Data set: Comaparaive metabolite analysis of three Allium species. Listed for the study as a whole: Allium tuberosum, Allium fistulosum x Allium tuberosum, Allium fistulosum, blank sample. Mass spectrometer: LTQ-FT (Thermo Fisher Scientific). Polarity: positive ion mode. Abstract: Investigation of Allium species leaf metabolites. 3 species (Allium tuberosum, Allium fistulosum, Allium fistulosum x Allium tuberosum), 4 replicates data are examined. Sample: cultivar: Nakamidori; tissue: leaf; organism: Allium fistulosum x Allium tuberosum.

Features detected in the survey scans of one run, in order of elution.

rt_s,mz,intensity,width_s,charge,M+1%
948,773.301,1.6e4,18,-,-
948,1233.857,1.5e4,7,-,-
950,224.186,2.8e4,14,-,-
950,480.157,2.0e4,49,-,-
950,1259.766,1.7e4,9,-,-
952,1014.221,2.4e4,9,-,-
952,919.319,2.2e4,13,-,-
952,946.734,2.0e4,7,-,-
954,1019.198,4.1e4,15,-,-
956,297.057,3.8e4,11,-,-
959,323.170,2.6e4,10,-,-
961,224.012,5.5e4,8,-,-
961,586.137,1.5e4,13,-,-
963,274.007,3.6e4,13,-,-
965,306.999,3.2e4,28,-,-
965,610.294,2.0e4,77,-,-
965,284.207,1.6e4,8,-,-
967,224.012,5.5e4,9,-,-
969,1119.724,3.0e4,94,-,-
971,359.743,1.5e4,11,-,-
975,194.030,4.5e4,6,-,-
975,142.097,3.6e4,36,-,-
976,235.056,4.9e4,6,-,-
976,274.006,3.7e4,50,-,-
976,459.208,2.1e4,7,-,-
978,810.433,2.7e4,37,-,-
980,537.149,3.5e4,118,-,-
980,194.031,2.8e4,11,-,-
982,518.172,5.8e4,7,-,-
982,306.999,2.9e4,13,-,-
982,425.074,2.7e4,9,-,-
982,954.159,2.3e4,11,-,-
982,554.120,2.1e4,9,1,40
984,959.138,6.2e4,13,1,56
984,876.240,3.2e4,13,-,-
985,224.012,5.3e4,20,-,-
985,325.149,4.8e4,13,-,-
985,859.234,4.5e4,11,1,39
985,231.064,2.9e4,7,-,-
985,198.185,1.9e4,74,-,-
985,859.134,1.8e4,11,-,-
987,342.176,4.8e4,15,-,-
987,703.210,3.0e4,9,-,-
987,420.095,2.8e4,13,-,-
991,142.097,3.6e4,17,-,-
991,556.106,3.1e4,13,-,-
993,493.155,3.5e4,15,-,-
997,554.176,2.5e4,122,-,-
997,812.417,1.8e4,87,-,-
998,541.280,1.6e4,18,-,-
1000,329.134,1.2e5,11,1,17
1000,920.380,2.2e4,9,-,-
1000,224.544,2.1e4,9,-,-
1000,531.067,2.1e4,8,-,-
1000,640.234,1.8e4,8,-,-
1000,245.057,1.7e4,8,-,-
1004,142.097,3.3e4,14,-,-
1004,540.946,3.3e4,87,-,-
1006,195.088,2.3e4,14,-,-
1008,609.289,6.0e4,12,-,-
1009,540.612,3.6e4,69,-,-
1009,450.197,2.5e4,12,-,-
1009,284.044,2.2e4,7,-,-
1011,810.448,1.6e4,28,-,-
1013,428.115,4.3e4,19,-,-
1014,239.567,2.7e4,16,-,-
1014,401.052,1.6e4,6,-,-
1016,307.168,8.8e4,13,-,-
1016,909.401,2.5e4,8,-,-
1016,251.052,2.0e4,6,-,-
1017,410.067,9.6e4,9,-,-
1017,412.064,2.9e4,8,-,-
1019,224.012,5.9e4,19,-,-
1019,444.098,2.1e4,13,-,-
1020,386.202,4.1e4,8,-,-
1020,540.612,3.0e4,12,-,-
1020,810.433,3.0e4,15,-,-
1022,609.259,3.7e4,49,-,-
1022,369.175,2.8e4,13,-,-
1022,195.088,2.6e4,93,-,-
1025,302.123,3.5e4,9,-,-
1025,266.232,3.4e4,93,-,-
1027,720.307,4.8e4,12,-,-
1027,703.280,3.7e4,10,-,-
1029,224.012,4.5e4,9,-,-
1029,376.028,1.7e4,77,-,-
1029,378.025,1.7e4,44,-,-
1031,1081.302,6.8e4,7,1,51
1031,380.148,2.6e4,12,-,-
1032,336.150,9.9e4,8,-,-
1032,246.124,9.0e4,7,-,-
1032,811.918,5.1e4,87,-,-
1032,907.369,4.4e4,10,-,-
1032,609.141,2.5e4,11,-,-
1032,810.949,1.8e4,23,-,-
1034,667.850,7.2e4,11,2,48
1034,198.185,1.6e4,11,-,-
1035,565.239,7.1e4,9,-,-
1035,859.213,3.4e4,18,-,-
1035,387.104,2.9e4,9,-,-
1037,1147.079,2.9e4,12,-,-
1038,573.265,7.3e4,6,-,-
1038,515.115,4.2e4,8,-,-
1038,644.123,2.3e4,9,-,-
1038,1495.686,2.3e4,20,-,-
1040,142.098,3.7e4,10,-,-
1040,625.275,1.8e4,30,-,-
1042,378.029,1.7e4,39,-,-
1045,386.202,2.6e4,11,-,-
1047,1118.722,5.1e4,90,-,-
1048,274.007,2.0e4,66,-,-
1050,750.263,3.0e4,14,-,-
1050,720.253,2.6e4,9,-,-
1051,469.354,4.3e4,55,-,-
1051,254.572,3.4e4,11,-,-
1051,331.102,3.3e4,5,-,-
1051,431.063,2.5e4,9,-,-
1051,1103.703,1.7e4,21,-,-
1053,348.165,7.8e4,11,-,-
1053,331.139,3.1e4,12,-,-
1053,939.412,2.5e4,9,-,-
1055,224.012,4.4e4,5,-,-
1055,444.079,2.4e4,17,-,-
1055,811.437,1.9e4,85,-,-
1055,708.308,1.6e4,6,-,-
1056,269.578,3.4e4,13,-,-
1056,1495.691,2.0e4,27,-,-
1058,804.235,6.3e4,8,-,-
1058,477.160,4.5e4,14,-,-
1058,236.184,3.9e4,8,-,-
1058,969.422,3.5e4,13,-,-
1058,461.074,2.7e4,7,-,-
1058,361.149,2.6e4,7,-,-
1058,494.187,2.2e4,13,-,-
1058,990.487,1.7e4,8,-,-
1059,610.294,2.5e4,89,-,-
1061,224.012,6.9e4,30,-,-
1063,391.125,5.8e4,18,-,-
1063,390.113,1.7e4,24,-,-
1066,878.235,1.7e4,7,-,-
1067,771.198,6.7e4,8,1,35
1069,470.114,4.8e4,10,-,-
1071,421.170,6.7e4,10,-,-
1071,233.149,6.2e4,7,-,-
1071,810.399,5.3e4,135,-,-
1071,365.138,4.9e4,12,-,-
1071,815.224,3.3e4,7,-,-
1073,260.085,8.4e4,7,-,-
1073,366.212,3.0e4,14,-,-
1073,757.186,1.6e4,7,-,-
1073,811.378,1.6e4,71,-,-
1073,440.149,1.5e4,9,-,-
1074,483.116,5.3e4,7,-,-
1074,1001.506,3.1e4,7,2,67
1074,648.156,2.9e4,7,-,-
1074,280.599,2.8e4,7,-,-
1074,482.108,2.8e4,9,-,-
1074,447.143,1.9e4,12,-,-
1076,266.232,3.4e4,12,-,-
1078,586.083,4.4e4,15,-,-
1078,644.236,2.6e4,7,-,-
1080,306.999,3.6e4,137,-,-
1080,536.197,3.6e4,14,-,-
1081,810.934,2.7e4,70,-,-
1081,198.185,2.1e4,39,-,-
1084,227.983,1.8e4,23,-,-
1089,540.612,3.4e4,24,3,88
1089,377.181,2.0e4,11,-,-
1090,284.044,2.9e4,6,-,-
1090,1120.728,1.6e4,32,-,-
1093,142.097,4.8e4,28,-,-
1093,810.449,1.8e4,88,-,-
1095,892.251,9.3e4,11,1,47
1095,373.149,3.3e4,17,-,-
1095,519.164,2.4e4,16,-,-
1097,892.232,1.7e4,12,-,-
1099,644.124,4.5e4,33,-,-
1099,408.187,2.9e4,13,-,-
1099,773.231,2.5e4,11,-,-
1099,198.185,2.1e4,31,-,-
1101,504.219,5.6e4,9,-,-
1101,142.098,3.8e4,12,-,-
1103,217.154,4.6e4,5,-,-
1103,266.232,4.0e4,39,-,-
1104,386.051,5.2e4,8,-,-
1106,512.270,4.9e4,6,-,-
1107,217.156,2.4e4,8,-,-
1109,403.160,2.3e4,8,-,-
1110,142.098,4.3e4,19,-,-
1110,810.433,3.4e4,90,-,-
1110,554.176,2.5e4,72,-,-
1110,480.157,1.7e4,67,-,-
1112,558.107,5.2e4,16,-,-
1113,224.012,6.0e4,42,-,-
1113,274.007,1.7e4,24,-,-
1115,400.067,1.9e4,6,-,-
1115,440.204,1.6e4,11,-,-
1115,818.412,1.6e4,22,-,-
1117,386.015,2.3e4,69,-,-
1118,537.150,3.3e4,84,-,-
